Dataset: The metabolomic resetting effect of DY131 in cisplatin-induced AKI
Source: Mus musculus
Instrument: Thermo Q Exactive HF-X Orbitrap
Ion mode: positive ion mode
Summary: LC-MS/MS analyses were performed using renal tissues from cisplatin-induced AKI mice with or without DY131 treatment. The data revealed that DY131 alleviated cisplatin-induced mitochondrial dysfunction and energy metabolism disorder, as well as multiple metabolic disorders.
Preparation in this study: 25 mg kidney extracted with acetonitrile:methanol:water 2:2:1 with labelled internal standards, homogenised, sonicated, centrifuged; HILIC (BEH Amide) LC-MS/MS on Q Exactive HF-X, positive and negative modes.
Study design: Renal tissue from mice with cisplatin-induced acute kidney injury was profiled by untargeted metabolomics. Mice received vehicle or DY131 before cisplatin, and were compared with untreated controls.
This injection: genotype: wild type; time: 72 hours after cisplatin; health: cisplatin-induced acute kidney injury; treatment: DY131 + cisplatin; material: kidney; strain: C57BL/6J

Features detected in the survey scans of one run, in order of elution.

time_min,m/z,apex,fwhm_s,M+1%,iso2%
2.99,201.0,1.9e5,8,-,-
2.99,140.1,1.7e5,7,-,-
2.99,288.3,1.7e5,5,-,-
2.99,171.1,1.6e5,6,-,-
2.99,90.0,1.4e5,12,-,-
2.99,822.6,1.2e5,5,-,-
2.99,177.1,8.2e4,4,-,-
3.00,206.1,2.8e5,6,-,-
3.00,97.0,2.8e5,8,-,-
3.00,84.0,2.5e5,7,-,-
3.00,169.1,2.5e5,8,-,-
3.00,124.1,1.4e5,5,-,-
3.00,219.1,1.0e5,5,-,-
3.00,100.1,9.9e4,6,-,-
3.00,531.3,8.8e4,4,-,-
3.00,96.1,6.2e4,4,-,-
3.02,286.1,2.0e5,4,-,-
3.02,120.1,1.9e5,5,-,-
3.02,323.1,1.4e5,5,-,-
3.02,160.1,1.3e5,6,-,-
3.02,824.6,1.0e5,6,-,-
3.02,81.0,9.6e4,5,-,-
3.04,452.2,1.4e5,4,-,-
3.17,102.1,3.5e5,34,-,-
3.17,305.2,3.3e5,3,-,-
3.17,208.2,3.0e5,4,-,-
3.18,177.0,3.4e5,6,-,-
3.18,340.1,3.1e5,5,-,-
3.20,130.2,3.1e5,3,-,-
3.20,446.1,2.1e5,4,-,-
3.20,192.1,1.7e5,6,-,-
3.20,363.2,1.6e5,4,-,-
3.21,323.1,1.5e5,7,-,-
3.21,207.0,9.0e4,4,-,-
3.21,127.1,8.8e4,21,-,-
3.23,219.1,2.7e5,11,-,-
3.23,320.1,2.1e5,4,-,-
3.23,186.1,1.9e5,5,-,-
3.23,194.1,1.6e5,5,-,-
3.23,768.6,7.4e4,11,-,-
3.24,176.1,1.5e5,5,-,-
3.24,247.1,1.2e5,7,-,-
3.26,285.1,3.1e5,20,-,-
3.26,326.1,2.4e5,17,-,-
3.26,757.6,2.2e5,6,-,-
3.26,88.1,1.9e5,15,-,-
3.26,163.0,1.1e5,12,-,-
3.26,81.0,1.0e5,16,-,-
3.26,100.1,9.9e4,23,-,-
3.26,337.1,9.6e4,14,-,-
3.26,98.1,7.5e4,23,-,-
3.27,83.1,3.4e5,30,-,-
3.27,729.6,2.9e5,7,43,-
3.27,97.0,2.2e5,15,-,-
3.27,482.4,1.9e5,5,-,-
3.27,279.2,1.5e5,5,-,-
3.27,257.1,1.3e5,5,-,-
3.27,132.1,1.3e5,19,-,-
3.29,206.1,3.7e5,5,-,-
3.29,129.1,3.2e5,10,-,-
3.29,147.0,2.2e5,29,-,-
3.29,554.3,1.9e5,5,-,-
3.29,140.1,1.7e5,15,-,-
3.29,153.1,9.6e4,16,-,-
3.29,150.1,8.5e4,13,-,-
3.29,135.6,7.5e4,5,-,-
3.29,116.0,7.3e4,7,-,-
3.29,717.6,7.1e4,6,-,-
3.29,310.2,6.5e4,13,-,-
3.29,209.2,5.3e4,7,-,-
3.30,721.5,1.8e5,4,73,-
3.30,723.0,1.2e5,5,-,-
3.30,89.1,9.1e4,7,-,-
3.30,370.8,7.9e4,6,-,-
3.30,739.5,6.2e4,6,-,-
3.30,170.1,5.5e4,12,-,-
3.30,80.0,4.0e4,8,-,-
3.32,722.0,1.5e5,4,-,-
3.32,248.1,1.4e5,5,-,-
3.32,195.0,1.3e5,13,-,-
3.32,724.5,1.0e5,5,-,-
3.32,142.1,9.6e4,13,-,-
3.32,141.1,6.9e4,15,-,-
3.32,118.1,6.1e4,15,-,-
3.33,470.3,3.5e5,5,-,-
3.33,452.4,3.3e5,4,-,-
3.33,201.0,1.9e5,20,-,-
3.33,180.0,1.0e5,12,-,-
3.33,225.0,9.4e4,11,-,-
3.33,161.1,8.3e4,15,-,-
3.35,242.1,3.8e5,5,-,-
3.35,777.6,6.7e4,9,-,-
3.35,380.2,4.7e4,4,-,-
3.35,241.1,4.0e4,5,-,-
3.36,358.2,3.9e5,5,22,-
3.36,158.1,1.4e5,5,-,-
3.36,776.6,8.1e4,6,-,-
3.36,673.5,6.4e4,5,-,-
3.36,72.9,3.0e4,5,-,-
3.38,414.4,2.7e5,5,-,-
3.38,833.6,1.8e5,5,-,-
3.38,171.1,1.7e5,99,-,-
3.38,580.4,1.3e5,6,-,-
3.38,835.7,1.1e5,5,40,-
3.38,315.2,8.5e4,4,-,-
3.39,169.1,2.8e5,26,-,-
3.39,303.1,1.2e5,21,-,-
3.39,144.1,4.1e4,5,-,-
3.41,783.6,3.1e5,5,-,-
3.41,208.2,2.8e5,26,-,-
3.41,324.1,2.0e5,7,-,-
3.41,328.2,1.2e5,15,-,-
3.41,120.1,8.8e4,14,-,-
3.41,608.5,7.5e4,7,-,-
3.42,162.1,4.0e5,5,-,-
3.42,207.1,1.8e5,8,-,-
3.42,186.1,1.2e5,7,-,-
3.42,442.3,1.0e5,6,-,-
3.42,282.1,9.3e4,5,-,-
3.42,96.0,6.8e4,22,-,-
3.44,450.8,1.9e5,5,-,-
3.44,449.8,1.1e5,4,-,-
3.44,90.1,1.0e5,20,-,-
3.44,584.9,4.0e4,4,-,-
3.44,496.8,3.9e4,4,-,-
3.46,196.1,3.9e5,6,-,-
3.46,436.4,2.4e5,4,-,-
3.46,156.1,9.5e4,5,-,-
3.47,717.6,3.9e5,5,-,-
3.47,434.3,1.7e5,4,-,-
3.47,245.2,1.2e5,5,-,-
3.47,116.1,8.6e4,18,-,-
3.49,99.0,3.6e5,9,-,-
3.49,723.0,3.6e5,5,-,-
3.49,721.5,3.3e5,5,-,-
3.49,390.8,3.2e5,5,-,-
3.49,392.3,3.2e5,5,-,-
3.49,722.0,3.1e5,4,-,-
3.49,140.0,3.0e5,20,-,-
3.49,86.1,2.9e5,14,-,-
3.49,741.5,2.8e5,6,58,-
3.49,412.3,1.8e5,5,-,-
3.49,383.8,1.7e5,7,-,-
3.49,739.5,1.4e5,6,-,-
3.49,713.5,1.3e5,4,-,-
3.49,714.6,1.1e5,4,-,-
3.49,518.8,1.1e5,6,-,-
3.49,412.8,7.9e4,5,-,-
3.50,254.2,4.0e4,7,-,-
3.52,368.3,4.0e5,4,-,-
3.52,84.1,3.3e5,31,-,-
3.52,540.3,2.9e5,12,-,-
3.52,122.5,1.9e5,24,-,-
3.52,842.6,1.3e5,9,-,-
3.52,271.1,1.1e5,6,-,-
3.52,230.1,9.7e4,5,-,-
3.52,240.0,6.0e4,12,-,-
3.53,183.0,3.4e5,3,-,-
3.53,673.5,3.3e5,5,-,-
3.53,590.3,2.9e5,3,-,-
3.53,408.3,2.5e5,5,-,-
3.53,262.0,7.7e4,4,-,-
3.53,225.0,7.3e4,8,-,-
3.53,199.1,4.8e4,5,-,-
3.55,608.5,3.0e5,4,58,-
3.55,566.3,2.1e5,5,-,-
3.55,226.2,2.0e5,6,-,-
3.55,163.0,5.0e4,5,-,-
3.56,611.5,3.8e5,5,-,-
3.56,344.3,3.8e5,4,-,-
3.56,440.4,2.4e5,4,-,-
3.56,540.8,1.3e5,6,-,-
3.56,195.0,1.0e5,5,-,-
3.56,812.7,9.8e4,4,-,-
3.56,118.1,6.0e4,9,-,-
3.58,649.5,2.8e5,4,-,-
3.58,926.6,1.5e5,5,-,-
3.58,647.5,9.6e4,4,-,-
3.59,885.5,2.8e5,5,-,-
3.59,342.3,1.2e5,5,-,-
3.59,115.1,9.8e4,10,-,-
3.61,166.1,3.2e5,5,-,-
3.61,315.1,3.1e5,8,-,-
3.61,883.5,2.8e5,4,62,-
3.61,88.1,7.2e4,4,-,-
3.62,562.3,3.6e5,16,-,-
3.62,298.1,3.4e5,6,-,-
3.62,719.6,3.3e5,5,-,-
3.62,721.6,3.2e5,4,-,-
3.62,518.3,3.1e5,10,-,-
3.62,859.5,3.0e5,5,-,-
3.62,562.8,2.1e5,14,-,-
3.62,856.5,1.2e5,4,-,-
3.62,264.1,8.5e4,5,-,-
3.62,91.0,5.1e4,5,-,-
3.64,834.5,3.3e5,5,71,-
3.64,259.1,1.7e5,5,-,-
3.64,861.5,1.3e5,4,-,-
3.65,584.9,3.5e5,14,-,-
3.65,840.6,1.5e5,4,-,-
3.67,204.1,2.4e5,3,-,-
3.67,470.4,2.0e5,4,-,-
3.67,333.1,1.3e5,21,-,-
3.68,585.4,1.8e5,9,-,-
3.68,130.1,8.5e4,7,-,-
3.70,316.2,2.8e5,3,-,-
3.70,337.3,2.3e5,4,-,-
3.71,132.1,1.4e5,6,-,-
3.71,256.3,7.7e4,17,-,-
3.73,790.6,3.9e5,6,-,-
3.73,288.2,2.0e5,6,-,-
3.73,594.3,1.8e5,4,-,-
3.73,597.9,1.6e5,7,-,-
3.74,762.5,1.9e5,5,-,-
3.74,245.1,6.7e4,4,-,-
3.76,87.1,3.3e5,13,-,-
3.76,148.0,1.3e5,7,-,-
3.76,575.8,8.2e4,7,-,-
3.77,339.3,3.1e5,4,-,-
3.77,95.1,2.5e5,4,-,-
3.79,806.6,2.8e5,6,-,-
3.79,758.6,1.8e5,5,-,-
3.79,281.2,9.4e4,3,-,-
3.79,130.1,8.9e4,5,-,-
3.79,201.0,7.2e4,15,-,-
3.79,115.1,4.7e4,7,-,-
3.80,792.6,2.8e5,5,47,-
3.80,619.9,1.8e5,9,-,-
3.80,166.1,6.5e4,9,-,-
3.80,254.1,6.3e4,5,-,-
3.80,187.1,5.6e4,8,-,-
3.82,264.1,4.1e4,6,-,-
3.83,313.3,4.1e5,5,-,-
3.83,223.1,2.0e5,9,-,-
3.83,641.9,1.8e5,9,-,-
3.83,113.1,1.6e5,10,-,-
3.83,629.9,9.0e4,7,-,-
3.83,152.1,2.7e4,6,-,-
3.85,267.1,1.2e5,5,-,-
3.85,310.2,9.1e4,7,-,-
3.85,220.0,8.6e4,10,-,-
3.85,225.0,8.5e4,5,-,-
3.85,158.1,7.7e4,5,-,-
3.85,163.1,6.6e4,8,-,-
3.85,256.3,5.8e4,5,-,-
3.85,139.1,5.6e4,6,-,-
3.85,185.0,4.6e4,8,-,-
3.85,209.1,4.1e4,5,-,-
3.85,252.2,4.0e4,6,-,-
3.85,199.2,3.7e4,7,-,-
3.85,127.1,3.1e4,6,-,-
3.86,102.1,2.4e5,62,-,-
3.86,685.9,2.2e5,7,-,-
3.86,386.3,2.1e5,5,-,-
3.86,704.9,1.2e5,5,-,-
3.86,758.6,1.1e5,5,-,-
3.86,167.0,9.2e4,9,-,-
3.86,177.1,8.1e4,6,-,-
3.86,272.1,6.9e4,5,-,-
3.86,696.9,5.2e4,5,-,-
3.88,288.2,2.8e5,4,-,-
3.88,663.9,1.9e5,8,-,-
3.88,231.1,1.9e5,4,-,-
3.88,397.3,1.6e5,4,-,-
3.88,462.3,1.4e5,4,-,-
3.88,126.1,7.9e4,12,-,-
3.89,384.3,1.1e5,4,-,-
3.89,705.4,9.7e4,5,-,-
3.89,727.4,8.9e4,5,-,-
3.89,207.1,8.6e4,9,-,-
3.89,142.1,8.2e4,8,-,-
3.89,140.1,8.0e4,6,-,-
3.89,200.0,7.1e4,9,-,-
3.89,217.1,6.1e4,9,-,-
3.89,322.2,4.1e4,5,-,-
3.91,84.1,2.7e5,25,-,-
3.91,159.0,1.2e5,7,-,-
3.91,749.4,9.5e4,3,-,-
3.91,195.0,4.8e4,6,-,-
3.91,81.0,3.9e4,7,-,-
3.95,119.0,4.2e5,5,-,-
3.95,556.1,2.4e5,6,-,-
3.97,513.0,4.1e5,13,-,-
3.97,327.1,3.5e5,5,-,-
3.97,379.1,1.9e5,6,-,-
3.97,422.2,1.8e5,11,-,-
3.97,94.0,1.6e5,6,-,-
3.97,85.1,8.3e4,8,-,-
3.98,484.3,3.7e5,4,-,-
3.98,377.1,2.5e5,4,-,-
3.98,160.1,1.6e5,7,-,-
3.98,513.7,1.3e5,10,-,-
4.00,360.3,3.0e5,5,-,-
4.00,408.1,1.6e5,8,-,-
4.00,522.0,1.5e5,8,-,-
4.01,207.1,1.1e5,10,-,-
4.01,202.1,8.3e4,6,-,-
4.03,332.1,3.5e5,13,-,-
4.03,528.3,2.5e5,10,-,-
4.03,226.2,2.3e5,20,-,-
4.03,83.1,2.0e5,6,-,-
4.03,101.1,1.6e5,34,-,-
4.03,108.1,1.5e5,45,-,-
4.03,575.1,1.5e5,11,-,-
4.03,199.1,1.2e5,5,-,-
4.03,252.1,1.2e5,3,-,-
4.03,162.1,9.3e4,12,-,-
4.03,124.1,6.7e4,47,-,-
4.03,194.2,5.4e4,37,-,-
4.04,543.0,3.2e5,16,-,-
4.04,536.7,2.6e5,5,-,-
4.04,850.0,1.7e5,16,-,-
4.04,176.1,1.1e5,4,-,-
4.04,97.1,1.0e5,65,-,-
4.06,551.3,2.2e5,10,-,-
4.06,551.7,1.6e5,15,-,-
4.06,177.1,8.7e4,9,-,-
4.07,166.1,9.2e4,22,-,-
4.07,796.0,7.7e4,6,-,-
4.07,837.5,7.1e4,10,-,-
4.09,566.0,2.2e5,14,-,-
4.09,560.7,8.2e4,7,-,-
4.09,498.6,6.5e4,6,-,-
4.11,587.0,4.2e5,16,-,-
4.11,566.3,1.8e5,13,-,-
4.11,580.7,1.5e5,14,-,-
4.11,216.1,1.1e5,11,-,-
4.11,566.7,7.8e4,12,-,-
4.11,828.5,5.4e4,9,-,-
4.11,575.2,3.1e4,4,-,-
4.12,581.0,1.3e5,17,-,-
4.12,595.7,9.2e4,16,-,-
4.12,237.2,3.9e4,7,-,-
4.14,601.7,4.1e5,15,-,-
4.14,142.1,1.3e5,27,-,-
4.14,770.9,8.5e4,9,-,-
4.14,439.3,5.3e4,7,-,-
4.14,829.0,5.0e4,8,-,-
4.14,154.0,4.6e4,22,-,-
4.14,272.1,4.0e4,18,-,-
4.15,100.0,3.9e5,10,-,-
4.15,914.5,3.1e5,7,55,-
4.15,200.1,1.5e5,9,-,-
4.15,595.4,1.2e5,14,-,-
4.15,610.4,9.0e4,8,-,-
4.15,881.5,4.8e4,6,-,-
4.17,915.1,2.4e5,14,28,-
4.17,610.0,1.4e5,8,-,-
4.17,198.1,1.0e5,7,-,-
4.17,461.3,7.9e4,5,-,-
4.17,295.1,5.5e4,7,-,-
4.17,281.1,4.9e4,26,-,-
4.18,936.6,2.0e5,15,54,-
4.18,616.7,1.2e5,14,-,-
4.18,483.8,5.3e4,8,-,-
4.18,119.1,3.2e4,21,-,-
4.20,937.1,2.0e5,16,25,-
4.20,958.6,1.4e5,15,46,-
4.20,959.1,1.4e5,13,-,-
4.20,483.3,9.3e4,6,-,-
4.20,593.7,3.8e4,9,-,-
4.20,228.2,2.5e4,7,-,-
4.21,190.0,3.7e5,4,-,-
4.21,645.1,3.6e5,14,26,-
4.21,203.1,2.7e5,4,-,-
4.21,980.6,9.1e4,13,-,-
4.21,505.3,8.2e4,7,-,-
4.21,215.1,7.6e4,3,-,-
4.21,131.1,7.3e4,6,-,-
4.21,135.0,5.1e4,6,-,-
4.21,1002.6,5.1e4,12,-,-
4.21,328.2,4.7e4,11,-,-
4.23,675.1,1.0e5,13,-,-
4.23,218.1,6.5e4,6,-,-
4.23,925.5,6.2e4,6,-,-
4.23,673.1,4.9e4,4,-,-
4.23,236.1,4.1e4,16,-,-
4.23,237.2,3.5e4,4,-,-
4.23,133.1,2.9e4,18,-,-
4.23,233.1,2.5e4,7,-,-
4.24,659.7,2.7e5,14,33,-
4.24,645.7,2.4e5,14,-,-
4.24,674.7,1.8e5,13,-,-
4.24,226.2,1.7e5,6,15,-
4.24,689.1,1.4e5,12,-,-
4.24,527.3,1.0e5,7,-,-
4.24,981.1,9.6e4,15,-,-
4.24,571.3,8.0e4,9,-,-
4.24,1003.1,5.1e4,11,-,-
4.24,255.1,3.6e4,14,-,-
4.24,1025.1,3.4e4,12,-,-
4.24,309.2,2.6e4,6,-,-
4.26,514.3,1.3e5,4,-,-
4.26,549.3,1.0e5,5,-,-
4.26,225.0,8.7e4,18,-,-
4.26,689.8,8.3e4,12,-,-
4.26,180.0,5.1e4,19,-,-
4.26,703.7,4.3e4,4,-,-
4.26,639.4,3.7e4,8,-,-
4.26,235.1,2.3e4,12,-,-
